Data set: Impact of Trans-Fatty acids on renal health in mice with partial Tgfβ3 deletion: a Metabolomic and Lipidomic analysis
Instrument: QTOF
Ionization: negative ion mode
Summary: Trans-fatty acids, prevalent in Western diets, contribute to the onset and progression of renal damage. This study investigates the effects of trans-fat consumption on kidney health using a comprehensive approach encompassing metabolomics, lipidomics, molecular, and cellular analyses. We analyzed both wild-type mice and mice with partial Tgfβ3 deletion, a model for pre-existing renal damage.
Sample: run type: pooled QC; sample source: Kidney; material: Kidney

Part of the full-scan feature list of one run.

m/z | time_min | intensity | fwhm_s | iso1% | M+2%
1324.200 | 22.34 | 1.5e3 | 68 | - | -
1323.204 | 22.34 | 1.2e3 | 77 | - | -
1320.247 | 22.34 | 1.0e3 | 22 | - | -
1310.216 | 22.34 | 9.6e2 | 38 | 79 | -
306.918 | 22.38 | 1.1e3 | 37 | - | -
752.962 | 22.38 | 9.7e2 | 143 | - | -
118.980 | 22.39 | 1.1e3 | 31 | - | -
330.897 | 22.43 | 1.2e3 | 223 | - | -
374.988 | 22.43 | 1.1e3 | 26 | - | -
122.933 | 22.43 | 8.9e2 | 10 | - | -
604.979 | 22.44 | 1.1e3 | 106 | - | -
538.973 | 22.44 | 9.8e2 | 53 | - | -
450.979 | 22.44 | 9.6e2 | 25 | - | -
796.741 | 22.46 | 1.2e3 | 17 | - | -
178.977 | 22.48 | 1.0e3 | 21 | - | -
1138.920 | 22.49 | 1.3e3 | 405 | - | -
546.979 | 22.49 | 1.2e3 | 123 | - | -
372.975 | 22.49 | 9.1e2 | 28 | - | -
646.972 | 22.51 | 1.6e3 | 119 | - | -
231.989 | 22.53 | 2.3e3 | 157 | - | -
596.977 | 22.53 | 1.5e3 | 98 | - | -
144.992 | 22.54 | 3.6e3 | 85 | - | -
68.996 | 22.54 | 1.6e3 | 73 | - | -
270.981 | 22.54 | 1.3e3 | 34 | - | -
174.997 | 22.54 | 1.2e3 | 61 | - | -
181.992 | 22.54 | 1.1e3 | 129 | - | -
160.977 | 22.56 | 2.1e3 | 32 | - | -
424.984 | 22.56 | 1.3e3 | 141 | - | -
378.981 | 22.58 | 2.0e3 | 139 | - | -
722.953 | 22.58 | 2.0e3 | 190 | - | -
268.983 | 22.58 | 1.7e3 | 288 | - | -
99.945 | 22.58 | 1.2e3 | 9 | - | -
360.990 | 22.58 | 9.1e2 | 34 | - | -
510.981 | 22.59 | 1.9e3 | 80 | - | -
588.974 | 22.59 | 1.1e3 | 8 | - | -
310.993 | 22.59 | 9.7e2 | 38 | - | -
144.960 | 22.59 | 9.3e2 | 9 | - | -
142.993 | 22.61 | 2.6e3 | 163 | - | -
660.971 | 22.63 | 2.0e3 | 121 | - | -
728.959 | 22.63 | 1.4e3 | 179 | - | -
178.992 | 22.63 | 9.3e2 | 26 | - | -
304.983 | 22.64 | 1.5e3 | 120 | - | -
1140.933 | 22.64 | 1.3e3 | 481 | - | -
340.985 | 22.64 | 9.6e2 | 58 | - | -
840.954 | 22.66 | 2.1e3 | 182 | - | -
344.979 | 22.66 | 2.0e3 | 100 | - | -
820.956 | 22.68 | 9.9e2 | 80 | - | -
540.973 | 22.68 | 9.3e2 | 53 | - | -
746.964 | 22.69 | 2.1e3 | 165 | - | -
556.971 | 22.69 | 1.2e3 | 69 | - | -
296.990 | 22.69 | 1.0e3 | 57 | - | -
244.985 | 22.71 | 3.4e3 | 124 | - | -
790.957 | 22.71 | 2.0e3 | 156 | - | -
528.972 | 22.71 | 1.6e3 | 113 | - | -
590.970 | 22.71 | 1.1e3 | 105 | - | -
500.976 | 22.73 | 1.9e3 | 130 | - | -
754.973 | 22.73 | 1.8e3 | 306 | - | -
696.968 | 22.73 | 1.8e3 | 124 | - | -
154.992 | 22.73 | 1.7e3 | 82 | - | -
578.968 | 22.73 | 1.4e3 | 113 | - | -
1040.940 | 22.73 | 1.3e3 | 668 | - | -
526.976 | 22.73 | 1.2e3 | 124 | - | -
504.975 | 22.73 | 1.0e3 | 47 | - | -
538.976 | 22.74 | 1.0e3 | 29 | - | -
313.078 | 22.74 | 9.1e2 | 34 | - | -
662.958 | 22.76 | 3.2e3 | 135 | - | -
612.961 | 22.76 | 3.1e3 | 146 | - | -
812.944 | 22.76 | 2.9e3 | 366 | - | -
462.974 | 22.76 | 1.8e3 | 101 | - | -
522.966 | 22.76 | 1.7e3 | 110 | - | -
460.984 | 22.76 | 1.7e3 | 101 | - | -
93.035 | 22.76 | 1.5e3 | 56 | - | -
710.967 | 22.76 | 1.5e3 | 224 | - | -
269.131 | 22.76 | 9.6e2 | 15 | - | -
794.621 | 22.78 | 3.5e3 | 14 | 66 | -
724.954 | 22.78 | 2.3e3 | 212 | - | -
726.963 | 22.78 | 2.1e3 | 345 | - | -
576.973 | 22.78 | 2.0e3 | 62 | - | -
1062.924 | 22.78 | 1.4e3 | 368 | - | -
678.962 | 22.78 | 1.3e3 | 154 | - | -
454.975 | 22.78 | 1.2e3 | 51 | - | -
1212.914 | 22.78 | 9.6e2 | 13 | - | -
488.983 | 22.78 | 9.2e2 | 14 | - | -
474.979 | 22.79 | 1.7e3 | 89 | - | -
640.967 | 22.79 | 1.3e3 | 170 | - | -
1112.920 | 22.79 | 1.1e3 | 130 | - | -
213.015 | 22.79 | 9.8e2 | 10 | - | -
145.896 | 22.79 | 9.7e2 | 30 | - | -
562.965 | 22.81 | 3.0e3 | 110 | - | -
512.970 | 22.81 | 2.5e3 | 97 | - | -
172.990 | 22.81 | 1.6e3 | 108 | - | -
354.980 | 22.81 | 1.4e3 | 95 | - | -
654.978 | 22.81 | 1.3e3 | 204 | - | -
218.869 | 22.81 | 1.2e3 | 358 | - | -
160.842 | 22.81 | 9.5e2 | 28 | - | -
762.949 | 22.83 | 3.1e3 | 352 | 26 | -
676.966 | 22.83 | 2.4e3 | 108 | - | -
624.964 | 22.83 | 1.9e3 | 151 | - | -
690.964 | 22.83 | 1.5e3 | 112 | - | -
473.286 | 22.83 | 1.2e3 | 58 | - | -
